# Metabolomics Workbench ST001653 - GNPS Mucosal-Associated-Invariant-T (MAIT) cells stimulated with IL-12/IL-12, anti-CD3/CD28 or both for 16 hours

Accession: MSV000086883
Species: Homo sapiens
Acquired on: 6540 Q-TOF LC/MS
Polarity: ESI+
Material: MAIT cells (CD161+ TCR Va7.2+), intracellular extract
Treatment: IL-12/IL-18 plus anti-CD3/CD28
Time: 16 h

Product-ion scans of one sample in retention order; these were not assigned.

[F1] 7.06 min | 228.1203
156.890 100;
84.960 74;
139.993 38;
212.947 36;
79.052 34;
188.839 27;
145.908 19;
98.973 19;
142.978 16;
147.063 14;
85.086 14;
113.060 13;
156.943 6;
196.811 5

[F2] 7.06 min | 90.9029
60.987 100;
61.926 39;
61.025 9

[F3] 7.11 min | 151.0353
68.982 100;
104.959 52;
67.935 43;
66.019 42;
67.944 41;
107.919 30;
68.014 27;
82.014 22;
135.027 21;
66.937 19;
110.922 16;
82.038 16;
119.069 14;
69.983 11

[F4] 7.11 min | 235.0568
198.930 100;
98.985 80;
137.964 56;
147.868 50;
152.921 34;
110.006 32;
175.916 31;
69.982 25;
155.870 23;
152.899 23;
133.892 18;
219.826 9;
154.880 9;
99.042 4

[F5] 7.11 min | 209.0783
149.905 100;
138.962 98;
172.921 96;
121.098 72;
127.953 65;
167.917 58;
144.867 56;
169.013 54;
94.974 52;
139.165 40;
61.958 36;
152.977 36;
137.960 29;
153.136 26

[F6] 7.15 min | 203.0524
185.004 100;
70.053 90;
158.080 89;
84.959 83;
65.065 49;
124.962 44;
117.956 40;
157.048 30;
102.089 27;
160.912 27;
137.981 20;
185.048 15;
72.941 11;
117.986 5

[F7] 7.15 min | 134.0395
75.002 100;
92.899 28;
118.917 27;
71.067 22;
102.011 18;
60.984 17;
64.935 16;
121.088 7;
75.040 5;
107.068 4

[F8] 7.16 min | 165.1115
84.960 100;
94.960 18;
103.053 5;
120.078 5;
90.957 5;
137.057 3;
100.877 2;
124.972 2

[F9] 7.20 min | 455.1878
455.182 100;
379.874 48;
252.921 41;
362.746 32;
84.080 31;
188.917 27;
236.840 20;
287.143 18;
234.961 17;
314.803 13;
136.056 11;
171.995 8;
240.251 7;
397.729 7

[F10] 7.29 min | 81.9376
81.937 100;
69.188 16

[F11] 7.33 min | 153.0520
104.957 100;
125.962 68;
70.978 44;
70.941 38;
112.006 35;
110.074 35;
126.091 32;
84.937 30;
84.961 25;
94.998 14;
126.011 5;
71.005 4;
105.002 3;
110.112 2

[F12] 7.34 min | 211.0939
84.959 100;
109.066 93;
95.048 87;
168.138 66;
122.968 23;
163.960 19;
161.919 17;
141.819 15;
122.980 14;
95.070 12;
84.989 7;
141.066 6

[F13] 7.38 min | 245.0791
188.903 100;
177.061 97;
86.096 80;
213.006 56;
81.951 29;
213.032 17;
86.116 12;
210.149 10;
140.175 9;
172.867 7;
177.119 7;
213.089 6;
229.281 5;
188.952 4

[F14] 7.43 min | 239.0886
82.945 100;
85.946 96;
92.049 93;
153.018 85;
190.857 64;
198.931 57;
171.868 53;
125.975 51;
223.155 37;
69.033 24;
161.094 22;
194.964 17;
99.932 12;
190.883 10

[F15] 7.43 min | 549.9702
378.887 100;
136.062 99;
473.132 54;
532.980 51;
439.383 27;
405.980 16;
97.035 14;
467.178 13;
491.227 12;
495.531 8;
158.174 8;
410.118 8;
378.978 7;
340.129 6

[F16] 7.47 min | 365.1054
145.013 100;
269.317 51;
156.078 43;
298.901 40;
250.065 39;
217.926 37;
260.860 31;
67.934 30;
365.104 30;
184.164 30;
238.876 27;
195.912 27;
130.063 24;
218.874 22

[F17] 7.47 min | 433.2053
186.923 100;
291.188 67;
320.818 53;
358.794 53;
208.171 46;
335.747 44;
364.776 27;
342.863 21;
264.135 18;
409.104 8;
225.019 8;
155.070 6

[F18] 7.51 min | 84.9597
80.699 100

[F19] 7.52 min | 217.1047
217.102 100;
112.992 95;
175.913 57;
140.014 49;
198.927 32;
126.998 31;
134.920 27;
153.020 25;
169.969 11;
127.021 5;
113.039 5;
207.113 3;
170.005 3

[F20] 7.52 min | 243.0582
171.858 100;
139.006 26;
137.107 26;
213.062 17;
171.894 11;
234.958 10;
138.872 7;
134.142 6;
217.804 6;
171.926 4

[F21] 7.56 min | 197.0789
138.964 100;
82.036 81;
72.937 68;
113.964 59;
96.960 52;
140.960 46;
114.945 31;
141.059 23;
89.938 16;
96.982 10;
139.094 9;
113.995 9;
155.969 5;
72.968 4

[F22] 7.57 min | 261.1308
247.912 100;
201.885 96;
215.046 86;
261.131 70;
204.944 58;
213.130 38;
232.880 33;
151.920 32;
247.964 8;
201.925 6;
209.992 6;
213.168 4

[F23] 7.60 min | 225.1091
167.852 100;
110.027 62;
146.969 55;
70.942 53;
97.937 53;
206.824 35;
147.003 10;
223.107 7;
147.027 5;
110.063 4;
97.968 4;
97.979 4

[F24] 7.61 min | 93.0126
60.986 100;
69.204 6;
61.021 3

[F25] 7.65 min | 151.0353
68.982 100;
66.019 53;
69.982 42;
82.012 40;
68.941 34;
126.096 30;
104.956 23;
94.072 20;
70.980 18;
81.925 4;
104.980 3;
70.017 3;
69.021 3;
94.091 3

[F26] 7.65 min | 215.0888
155.070 100;
98.982 97;
198.927 78;
101.941 73;
88.074 62;
180.913 61;
129.054 48;
95.083 46;
123.116 44;
173.864 39;
102.930 36;
199.923 16;
155.102 9;
198.960 9

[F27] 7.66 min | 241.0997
166.122 100;
211.916 91;
107.059 75;
147.073 58;
169.871 47;
139.983 42;
209.080 36;
197.190 34;
178.977 24;
229.092 19;
205.177 16;
155.149 12;
158.959 7;
166.170 7

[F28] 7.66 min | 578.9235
467.752 100;
136.063 99;
544.645 99;
523.870 98;
368.926 94;
314.316 78;
457.874 62;
226.926 48;
314.017 44;
542.907 44;
173.068 38;
447.456 35;
535.684 34;
175.081 34

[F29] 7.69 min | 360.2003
260.113 100;
360.200 85;
220.082 55;
203.057 38;
261.116 22;
136.060 21;
85.064 15;
150.905 10;
301.822 10;
99.049 9;
83.085 9;
224.921 9;
221.082 9;
304.136 8

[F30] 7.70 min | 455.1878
455.189 100;
97.029 90;
359.822 83;
250.092 63;
439.903 46;
354.866 42;
136.061 29;
410.888 28;
362.768 27;
377.739 27;
401.260 9;
420.125 9;
325.740 9;
334.965 8

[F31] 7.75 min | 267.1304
175.006 100;
84.959 65;
163.095 43;
97.968 30;
137.962 21;
176.010 18;
148.856 16;
107.083 16;
237.086 15;
215.966 6;
215.981 5;
152.865 4;
212.216 2;
97.996 2

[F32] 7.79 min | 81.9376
81.937 100;
79.767 3;
74.116 2

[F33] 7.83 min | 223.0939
97.968 100;
151.921 94;
96.937 84;
133.910 80;
100.987 44;
149.019 33;
77.039 31;
111.984 26;
137.961 23;
223.092 13;
112.983 10;
151.958 9;
98.010 8;
133.936 8

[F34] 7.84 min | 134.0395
60.985 100;
100.969 91;
93.010 77;
90.033 70;
120.082 60;
92.900 56;
122.083 43;
116.930 41;
92.972 23;
66.042 15;
61.013 9;
92.921 8;
116.975 5;
101.054 4

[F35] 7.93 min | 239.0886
117.960 100;
135.891 98;
135.869 87;
193.976 81;
138.089 69;
198.040 64;
80.049 60;
84.960 43;
193.932 28;
135.079 16;
140.917 12;
150.199 12;
77.062 9;
210.265 8

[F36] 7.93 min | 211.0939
109.970 100;
80.057 98;
101.939 81;
131.928 77;
122.969 77;
152.980 72;
174.963 64;
96.959 62;
79.052 47;
96.972 31;
70.027 26;
139.864 19;
94.962 18;
170.995 18

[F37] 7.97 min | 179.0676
120.953 100;
95.972 35;
138.964 31;
141.002 28;
108.977 23;
140.956 21;
96.971 18;
79.987 14;
111.965 13;
96.898 7;
138.987 6;
119.046 6;
123.162 5;
96.989 5

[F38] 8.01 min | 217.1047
217.104 100;
70.064 53;
143.082 46;
136.927 46;
129.010 38;
177.932 31;
155.879 30;
152.902 27;
115.094 21;
198.933 21;
129.878 20;
139.842 12;
198.950 7;
155.907 5

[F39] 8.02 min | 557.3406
557.340 100;
485.355 75;
491.862 63;
468.743 63;
495.550 36;
491.151 31;
276.089 19;
480.743 17;
96.920 14;
286.102 12;
230.939 8;
434.938 6;
242.278 6;
343.868 6

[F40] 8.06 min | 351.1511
84.961 100;
335.174 52;
95.008 42;
265.801 41;
207.878 20;
246.965 16;
268.916 15;
185.997 14;
328.887 12;
237.119 11;
170.987 11;
190.774 10;
83.022 10;
306.845 9

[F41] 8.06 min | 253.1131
195.062 100;
92.956 98;
97.028 80;
208.266 60;
151.920 60;
71.086 59;
155.002 58;
235.082 47;
138.027 37;
170.019 36;
140.910 33;
138.058 32;
147.038 18;
97.045 15

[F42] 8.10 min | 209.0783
83.948 100;
149.905 86;
113.963 65;
167.035 59;
84.961 52;
137.922 52;
121.092 48;
138.959 29;
70.064 16;
99.088 13;
83.979 7;
151.196 7;
121.115 6;
113.995 5

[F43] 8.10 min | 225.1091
116.052 100;
225.108 35;
138.964 33;
155.949 30;
90.971 29;
120.906 15;
119.854 15;
118.099 13;
144.079 13;
90.990 7;
93.876 7;
116.098 6

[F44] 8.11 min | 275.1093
131.049 100;
183.933 71;
259.113 65;
232.893 54;
130.063 44;
160.837 40;
248.128 39;
239.955 33;
109.053 30;
234.818 27;
188.963 24;
192.848 23;
111.079 18;
237.166 13

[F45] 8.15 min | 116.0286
85.929 100;
70.189 12;
85.961 7;
73.323 4

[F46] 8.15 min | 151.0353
70.979 100;
68.982 82;
68.048 56;
122.968 33;
110.034 33;
69.082 12;
97.131 11;
105.084 10;
104.955 9;
68.080 5;
68.095 3;
104.965 3;
110.000 2

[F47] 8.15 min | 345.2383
207.112 100;
102.091 97;
218.172 77;
268.071 75;
260.843 69;
74.060 65;
255.049 49;
86.095 46;
136.062 43;
162.939 30;
124.117 28;
296.825 27;
61.928 24;
277.821 22

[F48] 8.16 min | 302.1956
136.060 100;
102.089 76;
178.071 61;
198.867 49;
202.106 38;
144.081 32;
74.930 30;
80.047 23;
85.063 22;
273.772 9;
82.955 9;
85.090 8;
178.102 7;
136.124 4

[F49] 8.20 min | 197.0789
114.948 100;
136.895 84;
138.961 81;
72.934 25;
96.959 19;
114.145 16;
180.920 10;
114.993 10;
155.857 9;
136.944 7;
141.940 3

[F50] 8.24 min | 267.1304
267.130 100;
136.866 90;
97.966 82;
112.051 78;
193.886 56;
136.062 45;
92.966 42;
95.084 40;
230.162 24;
256.300 12;
136.902 10;
136.171 9;
112.097 7;
136.915 5

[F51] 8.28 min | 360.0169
360.015 100;
197.983 79;
226.961 19;
76.026 18;
136.061 16;
160.945 15;
328.984 14;
123.114 14;
97.029 13;
246.309 12;
241.987 11;
82.943 11;
241.131 11;
245.985 9

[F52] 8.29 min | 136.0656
119.036 100;
92.991 72;
96.898 59;
94.040 55;
121.090 42;
120.033 41;
60.987 39;
93.057 33;
77.039 29;
81.904 21;
65.013 14;
93.076 8;
93.018 8;
119.068 7

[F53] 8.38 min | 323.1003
145.017 100;
136.059 48;
277.094 45;
233.063 33;
278.094 24;
93.044 23;
85.121 20;
245.957 18;
100.990 15;
189.040 13;
184.831 13;
162.894 10;
189.210 9;
261.127 9

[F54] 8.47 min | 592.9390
560.907 100;
307.020 75;
325.888 63;
489.993 43;
164.055 38;
310.170 35;
408.931 34;
119.035 34;
561.915 30;
306.926 27;
548.542 20;
251.726 19;
524.292 19;
537.677 18

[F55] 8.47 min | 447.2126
393.829 100;
374.822 94;
248.144 93;
186.122 63;
90.978 49;
263.157 38;
355.838 37;
412.875 37;
392.830 34;
447.207 32;
297.125 24;
258.178 22;
320.076 22;
253.749 21

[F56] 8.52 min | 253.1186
89.059 100;
191.923 99;
177.902 76;
94.965 69;
170.919 62;
128.106 50;
194.117 41;
184.902 40;
207.971 29;
89.961 14;
184.873 14;
235.737 12;
164.066 11;
184.774 10

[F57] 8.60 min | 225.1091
84.959 100;
72.936 53;
124.085 53;
120.997 40;
166.060 22;
190.935 22;
95.085 21;
135.080 20;
144.101 19;
124.109 12;
208.101 9;
98.003 9;
130.919 8;
71.075 7

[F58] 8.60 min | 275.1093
275.108 100;
84.959 75;
85.013 18;
136.928 15;
259.742 14;
187.083 11;
191.830 9;
257.068 9;
189.041 6;
200.853 5;
268.107 5;
110.974 5;
84.999 5;
101.022 4

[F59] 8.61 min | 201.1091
62.060 100;
84.960 68;
98.975 44;
136.059 30;
166.991 27;
140.904 23;
201.108 21;
161.905 20;
161.978 15;
85.063 10;
99.001 6;
99.014 4;
168.992 2;
85.005 2

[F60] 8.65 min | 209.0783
87.044 100;
97.967 42;
193.011 18;
70.958 15;
135.940 15;
184.075 14;
114.948 10;
93.973 9;
150.894 8;
87.090 6;
93.099 6;
151.080 5;
136.115 4;
107.122 4

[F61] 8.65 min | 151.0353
68.983 100;
73.087 51;
66.019 49;
66.933 38;
70.981 36;
68.015 28;
133.099 24;
74.067 20;
110.060 17;
69.980 16;
109.050 7;
68.038 3;
71.016 3;
66.974 2

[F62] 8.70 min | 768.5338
768.535 100;
385.264 22;
184.167 19;
200.779 9;
84.080 9;
245.150 9;
701.585 5;
301.990 5;
575.801 4;
278.326 3;
745.288 3;
467.350 3;
575.710 3;
577.690 3

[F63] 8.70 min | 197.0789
128.948 100;
102.950 95;
142.016 66;
96.961 53;
113.962 41;
115.006 40;
84.957 38;
85.964 36;
197.079 18;
152.899 15;
113.984 9;
128.993 7;
114.073 7;
103.004 7

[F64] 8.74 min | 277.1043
259.115 100;
202.105 95;
100.991 78;
145.016 66;
81.070 58;
132.104 55;
160.993 50;
233.067 43;
201.063 40;
236.831 37;
182.056 34;
148.896 27;
113.073 24;
84.957 24

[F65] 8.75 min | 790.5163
790.516 100;
697.566 75;
107.963 26;
772.745 25;
774.765 19;
405.370 14;
706.697 13;
660.674 13;
649.401 12;
739.864 11;
124.948 10;
612.952 9;
675.158 9;
530.500 8

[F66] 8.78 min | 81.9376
81.936 100;
72.938 45;
67.034 6

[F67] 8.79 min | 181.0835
97.969 100;
100.932 22;
98.937 11;
108.975 10;
122.947 9;
124.039 8;
70.957 7;
122.914 6;
141.957 4;
95.970 3;
96.937 3;
98.011 3;
100.894 2;
94.965 2

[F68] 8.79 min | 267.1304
198.932 100;
121.040 89;
251.144 84;
186.827 67;
199.930 67;
174.872 59;
250.910 56;
181.914 55;
267.127 55;
187.120 40;
84.957 34;
169.830 25;
197.240 20;
102.023 10

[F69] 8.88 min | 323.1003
145.016 100;
171.034 62;
238.885 56;
277.093 51;
70.063 50;
265.187 39;
276.891 36;
267.204 33;
233.065 29;
294.127 27;
189.042 25;
215.063 23;
99.044 19;
258.897 15

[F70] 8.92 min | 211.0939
139.010 100;
140.951 71;
145.045 64;
116.999 39;
131.928 33;
140.916 18;
139.063 6;
92.952 5;
141.000 4;
131.958 3;
62.007 3

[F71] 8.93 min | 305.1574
305.158 100;
239.823 99;
92.966 50;
109.101 44;
130.098 41;
209.918 39;
174.037 34;
124.938 29;
254.934 27;
72.079 25;
287.797 15;
208.055 14;
179.201 11;
237.857 6

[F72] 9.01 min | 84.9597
84.959 100;
84.975 25;
85.012 5

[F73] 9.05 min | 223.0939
137.964 100;
85.062 33;
141.995 28;
202.105 28;
151.914 23;
96.962 22;
96.935 19;
140.893 17;
145.045 14;
140.972 14;
162.905 10;
140.956 8;
219.268 7;
97.944 5

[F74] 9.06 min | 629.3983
629.397 100;
184.171 44;
555.717 12;
328.210 10;
577.673 9;
611.906 9;
136.061 9;
493.855 7;
387.272 7;
524.879 7;
80.947 6;
505.074 6;
94.897 3;
285.176 3

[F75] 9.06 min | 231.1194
180.970 100;
85.065 84;
84.959 84;
67.055 83;
111.077 83;
75.026 81;
86.956 72;
136.084 65;
203.106 51;
142.951 42;
68.049 36;
84.043 35;
231.119 33;
172.165 20

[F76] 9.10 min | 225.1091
225.108 100;
82.063 53;
139.006 48;
99.043 46;
153.911 34;
167.000 31;
96.958 30;
165.972 25;
156.889 24;
135.909 23;
207.096 22;
98.948 17;
153.922 16;
103.881 13

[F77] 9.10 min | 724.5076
724.508 100;
184.167 23;
633.004 18;
549.826 16;
84.079 11;
635.858 10;
706.631 9;
671.609 8;
648.204 8;
171.979 7;
245.146 6;
85.867 5;
706.105 4;
415.833 3

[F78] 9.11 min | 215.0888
144.078 100;
93.069 91;
99.044 58;
114.985 55;
141.913 36;
202.112 33;
116.997 32;
174.964 29;
137.004 19;
92.055 18;
182.011 17;
212.110 14;
145.161 13;
201.179 12

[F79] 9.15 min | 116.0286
60.987 100;
75.004 73;
70.064 20;
71.930 2

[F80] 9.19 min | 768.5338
768.532 100;
102.089 21;
733.821 12;
741.552 7;
418.343 6;
694.936 4;
732.152 4;
702.523 4;
151.168 3;
464.212 3;
504.267 3;
634.294 3;
336.696 3;
682.001 3

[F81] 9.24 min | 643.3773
643.376 100;
581.634 26;
628.387 23;
528.655 18;
185.172 17;
625.662 17;
184.168 16;
343.192 15;
517.148 12;
159.026 11;
342.186 9;
156.053 8;
169.096 8;
385.269 8

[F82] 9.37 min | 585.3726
585.373 100;
385.266 11;
102.091 11;
284.183 9;
202.106 4;
136.061 4;
386.278 4;
84.078 3;
402.207 3;
495.914 2;
303.196 2;
302.195 2;
287.197 2;
163.080 2

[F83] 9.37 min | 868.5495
868.548 100;
184.169 9;
829.308 7;
728.422 6;
90.977 6;
162.072 5;
816.841 4;
164.027 3;
728.610 3;
770.078 2;
835.173 2;
775.100 2;
768.487 2;
862.994 2

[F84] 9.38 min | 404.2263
136.061 100;
102.090 68;
404.226 33;
103.093 31;
357.239 22;
204.057 22;
245.148 22;
123.114 20;
124.119 18;
85.064 17;
86.095 17;
203.110 16;
294.166 16;
146.119 15

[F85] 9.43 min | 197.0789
113.964 100;
96.960 83;
84.961 46;
165.031 44;
72.986 39;
85.943 37;
81.069 37;
125.094 34;
74.930 18;
97.000 5;
73.015 4;
114.025 4;
114.006 3;
85.980 3

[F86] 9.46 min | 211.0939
96.960 100;
150.961 89;
182.933 55;
195.055 51;
93.974 41;
128.102 40;
96.081 38;
152.979 37;
138.915 34;
136.929 30;
153.003 27;
68.963 27;
81.068 25;
128.978 17

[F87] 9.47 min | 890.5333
890.529 100;
882.507 44;
875.860 43;
787.896 33;
720.352 20;
867.382 18;
805.172 17;
872.986 12;
782.799 11;
291.944 10;
641.654 10;
148.108 9;
417.053 8;
875.204 8

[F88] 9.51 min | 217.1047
217.105 100;
82.944 32;
97.063 32;
137.098 26;
155.066 13;
202.815 11;
202.105 11;
136.928 9;
125.014 5;
137.070 4;
82.025 3;
202.834 2;
182.811 2;
202.860 1

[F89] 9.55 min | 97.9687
72.079 100;
73.051 71;
93.055 44;
72.102 8;
73.072 6

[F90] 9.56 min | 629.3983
629.400 100;
90.977 12;
450.988 10;
525.690 9;
80.948 6;
192.111 5;
102.091 5;
202.012 5;
602.152 4;
385.269 3;
510.574 3;
246.143 2;
492.050 2;
576.756 2

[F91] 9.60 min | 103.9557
60.985 100;
62.981 62;
60.079 56;
64.927 41;
64.977 40;
75.003 24;
60.043 18;
70.044 9;
73.931 9;
63.002 7;
61.031 6;
61.014 4;
63.017 3
